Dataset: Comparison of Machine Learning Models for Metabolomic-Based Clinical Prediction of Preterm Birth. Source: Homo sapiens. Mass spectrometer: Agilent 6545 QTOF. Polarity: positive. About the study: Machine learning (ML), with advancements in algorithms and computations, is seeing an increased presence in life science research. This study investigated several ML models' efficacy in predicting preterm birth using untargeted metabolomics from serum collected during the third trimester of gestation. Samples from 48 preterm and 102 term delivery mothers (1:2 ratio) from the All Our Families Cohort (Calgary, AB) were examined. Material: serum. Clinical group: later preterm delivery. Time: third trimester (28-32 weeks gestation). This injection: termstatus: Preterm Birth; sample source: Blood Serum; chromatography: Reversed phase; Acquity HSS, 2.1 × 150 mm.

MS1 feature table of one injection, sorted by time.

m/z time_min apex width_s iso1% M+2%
352.237 7.42 1.0e3 3 - -
57.069 7.42 3.3e3 9 - -
300.243 7.42 2.1e3 3 20 -
357.192 7.42 1.8e3 4 32 -
307.102 7.42 8.1e2 6 - -
367.171 7.43 2.9e3 6 - -
483.242 7.43 9.3e2 4 34 -
145.122 7.43 9.3e2 5 - -
305.115 7.43 8.1e2 7 - -
240.129 7.43 4.1e3 5 24 -
248.117 7.43 3.8e3 5 24 -
475.256 7.43 2.2e3 5 - -
365.124 7.43 2.1e3 4 16 42
512.202 7.43 1.9e3 5 25 -
366.181 7.43 1.5e3 6 36 -
243.941 7.43 1.5e3 4 - -
511.232 7.43 1.0e3 5 25 51
339.219 7.44 6.9e3 4 42 -
349.204 7.44 6.3e3 4 30 -
247.119 7.44 6.0e3 4 32 -
459.291 7.44 5.7e3 4 21 -
481.273 7.44 4.8e3 4 21 -
371.097 7.44 4.7e3 5 - -
230.143 7.44 4.5e3 5 38 -
188.000 7.44 3.9e3 7 8 67
183.069 7.44 3.1e3 5 - -
349.156 7.44 2.7e3 6 - -
356.194 7.44 2.2e3 4 39 -
257.106 7.44 2.0e3 5 - -
223.049 7.44 1.6e3 4 - -
405.077 7.44 1.5e3 7 - -
107.967 7.45 3.6e3 5 - -
355.194 7.45 2.7e3 4 36 -
373.663 7.45 1.4e3 5 68 -
140.068 7.45 1.3e3 11 - -
488.225 7.45 1.1e3 4 27 -
359.183 7.45 9.1e2 5 - -
231.143 7.45 8.8e2 5 - -
376.183 7.45 8.8e2 5 - -
304.114 7.45 3.8e3 7 - -
388.088 7.45 2.8e3 5 - -
350.219 7.45 2.1e3 2 36 -
325.092 7.45 1.9e3 6 16 -
369.188 7.45 1.4e3 7 - -
482.739 7.45 1.4e3 4 22 -
456.283 7.45 1.2e3 4 - -
321.083 7.45 1.1e3 5 - -
299.146 7.45 1.1e3 8 - -
191.996 7.45 1.1e3 5 - -
606.238 7.45 1.0e3 5 - -
259.136 7.45 8.4e2 3 - -
525.254 7.45 8.3e2 5 - -
276.156 7.46 4.9e3 4 - -
319.082 7.46 1.6e3 6 - -
351.211 7.46 1.3e3 6 - -
364.117 7.46 1.1e3 7 - -
589.249 7.46 9.0e2 5 - -
425.211 7.46 8.6e2 4 - -
353.190 7.46 1.0e3 12 - -
290.268 7.47 5.5e3 3 15 -
109.101 7.47 1.7e3 9 - -
401.220 7.47 1.1e3 5 - -
237.109 7.47 9.9e2 10 - -
172.028 7.48 3.7e3 9 9 -
245.114 7.48 2.6e3 5 - -
112.990 7.48 9.2e2 10 - -
392.728 7.48 1.2e3 4 - -
185.153 7.48 1.2e3 4 - -
369.223 7.48 1.0e3 4 - -
361.197 7.48 8.8e2 16 - -
257.172 7.48 8.3e2 5 - -
313.197 7.49 6.1e3 5 15 -
150.071 7.49 3.8e3 9 17 -
170.083 7.49 2.0e3 9 21 -
280.188 7.49 1.3e3 4 - -
289.139 7.49 1.3e3 4 - -
175.080 7.49 1.3e3 10 - -
364.248 7.49 1.1e3 3 - -
255.156 7.49 1.0e3 5 - -
343.206 7.49 9.5e2 5 - -
318.075 7.49 1.7e3 7 - -
315.175 7.49 1.5e3 3 - -
129.057 7.49 1.2e3 9 - -
387.233 7.49 9.9e2 10 - -
303.155 7.50 2.9e3 4 - -
359.202 7.50 1.4e3 8 25 -
310.200 7.50 1.1e3 4 - -
236.134 7.50 9.3e2 5 - -
355.171 7.50 9.0e2 6 - -
235.130 7.51 2.1e3 13 - -
261.144 7.51 1.7e3 8 25 -
313.096 7.51 1.2e3 9 - -
345.207 7.51 1.1e3 4 - -
251.125 7.51 5.9e3 10 14 -
259.128 7.51 2.9e3 4 18 -
365.155 7.51 1.5e3 4 - -
263.161 7.52 6.7e3 4 14 -
315.177 7.52 1.5e3 7 - -
311.146 7.52 1.3e3 6 - -
151.148 7.52 9.8e2 4 - -
163.112 7.52 4.2e3 4 12 -
243.158 7.52 1.5e3 3 - -
293.171 7.53 3.9e3 8 18 -
295.187 7.53 1.5e3 5 22 -
403.229 7.53 1.2e3 7 - -
459.801 7.53 8.6e2 9 - -
211.130 7.53 2.9e3 4 - -
217.120 7.53 9.1e2 4 - -
325.125 7.54 1.0e3 4 - -
233.107 7.54 2.0e3 4 16 -
272.258 7.54 1.2e3 3 - -
462.278 7.55 3.4e3 9 45 -
440.767 7.55 1.5e3 8 - -
451.287 7.55 8.2e2 8 46 -
506.305 7.56 2.5e3 9 48 -
206.151 7.56 2.4e3 3 - -
550.331 7.56 1.6e3 8 - -
418.252 7.56 3.1e3 10 44 -
293.136 7.56 3.0e3 7 22 -
309.145 7.56 2.8e3 4 21 -
725.463 7.56 1.7e3 10 - -
572.344 7.56 1.2e3 9 - -
396.741 7.56 1.1e3 9 42 -
102.091 7.56 9.7e2 4 - -
484.291 7.57 2.9e3 9 47 -
769.489 7.57 1.2e3 10 42 -
209.153 7.57 8.0e2 6 - -
550.832 7.57 8.5e2 9 44 -
681.437 7.58 1.8e3 9 - -
329.157 7.58 1.1e3 5 - -
393.187 7.58 8.2e2 10 - -
440.265 7.58 3.4e3 9 - -
396.239 7.58 2.9e3 9 15 -
528.318 7.58 2.1e3 9 43 -
302.213 7.58 2.0e3 3 20 -
374.226 7.58 1.6e3 10 44 -
259.093 7.59 4.0e3 4 14 -
149.023 7.59 1.4e3 4 - -
230.247 7.59 2.5e3 5 18 -
637.411 7.61 1.5e3 10 - -
91.054 7.61 1.1e3 5 - -
199.132 7.61 1.1e3 5 - -
405.250 7.61 3.0e3 3 28 -
136.059 7.61 1.4e3 4 - -
148.562 7.61 1.3e3 5 - -
239.125 7.62 3.9e3 5 - -
289.176 7.62 2.6e3 4 - -
332.182 7.62 1.7e3 4 - -
281.135 7.63 2.2e3 7 18 -
265.140 7.63 1.8e3 11 - -
593.385 7.64 9.6e2 9 36 -
505.333 7.64 4.8e3 7 23 -
89.507 7.64 2.7e3 93 - -
223.115 7.64 2.6e3 4 14 -
364.248 7.64 8.0e2 4 - -
409.218 7.65 5.1e3 4 18 -
447.255 7.65 8.6e2 17 - -
421.182 7.65 6.5e3 3 19 -
172.170 7.65 2.6e3 4 12 -
288.289 7.65 2.3e3 3 24 -
133.557 7.66 2.4e3 3 - -
244.263 7.67 4.4e3 4 16 -
231.097 7.67 1.4e3 4 - -
286.143 7.67 4.2e3 3 21 -
249.109 7.67 8.8e2 4 - -
284.221 7.68 9.8e2 4 - -
306.203 7.68 9.6e2 3 - -
98.096 7.68 7.1e3 4 6 -
277.140 7.68 3.2e3 5 14 -
267.156 7.68 1.5e3 6 23 -
307.150 7.69 4.4e3 4 15 -
315.215 7.69 2.9e3 7 18 -
219.135 7.69 1.0e3 14 - -
198.149 7.69 9.3e2 4 - -
349.161 7.69 8.7e2 9 - -
285.168 7.69 1.7e3 4 20 -
289.141 7.70 2.0e3 4 17 -
316.187 7.70 1.0e3 4 - -
203.104 7.71 3.1e3 4 13 -
240.232 7.71 2.1e3 4 20 -
285.257 7.72 6.1e3 3 19 -
268.188 7.72 2.3e3 9 17 -
229.263 7.72 2.3e3 5 - -
365.276 7.72 2.1e3 3 - -
181.122 7.72 2.0e3 5 - -
519.292 7.72 1.6e3 4 28 -
395.202 7.72 1.1e3 5 - -
228.196 7.72 6.5e3 8 14 -
299.172 7.72 9.8e2 4 - -
288.645 7.72 8.7e2 6 - -
231.062 7.73 1.7e3 4 - -
253.140 7.73 1.5e3 6 - -
369.225 7.73 1.0e3 13 - -
407.202 7.74 5.7e3 7 - -
279.156 7.74 5.1e3 5 15 -
297.130 7.74 3.5e3 4 15 -
397.182 7.74 1.1e3 6 - -
304.284 7.74 4.3e3 3 16 -
237.145 7.74 3.6e3 7 15 -
263.124 7.74 8.8e2 9 - -
